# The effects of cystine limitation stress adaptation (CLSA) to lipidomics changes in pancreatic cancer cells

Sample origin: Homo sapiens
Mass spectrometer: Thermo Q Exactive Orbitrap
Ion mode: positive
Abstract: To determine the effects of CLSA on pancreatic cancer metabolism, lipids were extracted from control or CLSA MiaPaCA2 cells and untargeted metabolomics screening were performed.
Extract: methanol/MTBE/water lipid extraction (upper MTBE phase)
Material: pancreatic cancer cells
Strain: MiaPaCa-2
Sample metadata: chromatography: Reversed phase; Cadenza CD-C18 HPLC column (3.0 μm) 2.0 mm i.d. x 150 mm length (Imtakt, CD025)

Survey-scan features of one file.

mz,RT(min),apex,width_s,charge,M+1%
742.539,16.60,2.1e6,18,-,-
768.554,16.65,2.9e6,8,1,41
726.504,16.65,2.7e6,12,1,27
888.559,16.65,1.6e6,11,-,-
834.595,16.69,5.1e6,11,1,55
141.139,16.69,1.2e6,15,-,-
650.512,16.75,4.1e6,11,-,-
752.520,16.75,3.8e6,23,1,45
831.658,16.75,1.3e6,8,-,-
182.633,16.75,1.1e6,8,-,-
141.091,16.75,3.5e5,11,-,-
723.541,16.78,2.4e6,11,1,70
184.073,16.78,9.0e5,17,-,-
400.270,16.82,9.1e5,20,-,-
169.170,16.82,8.6e5,29,-,-
274.201,16.82,6.4e5,12,-,-
316.249,16.82,5.8e5,22,-,-
251.185,16.82,5.7e5,10,-,-
242.284,16.82,5.3e5,15,-,-
788.523,16.87,6.0e6,12,1,51
537.166,16.87,5.1e6,10,1,55
860.609,16.87,2.6e6,10,1,77
566.419,16.87,2.5e6,10,-,-
388.269,16.87,1.6e6,15,-,-
420.296,16.87,9.9e5,36,-,-
464.322,16.87,9.7e5,35,-,-
476.323,16.87,8.7e5,15,-,-
386.254,16.87,7.8e5,14,-,-
743.542,16.87,7.0e5,10,-,-
182.191,16.87,6.1e5,35,-,-
728.522,16.90,4.7e6,21,1,47
376.233,16.90,1.7e6,45,-,-
402.285,16.90,1.5e6,43,-,-
376.270,16.90,1.5e6,40,-,-
360.238,16.90,1.4e6,17,-,-
378.249,16.90,1.1e6,39,-,-
260.186,16.90,6.9e5,36,-,-
474.306,16.90,6.5e5,41,-,-
173.209,16.90,6.2e5,36,-,-
308.207,16.90,5.3e5,10,-,-
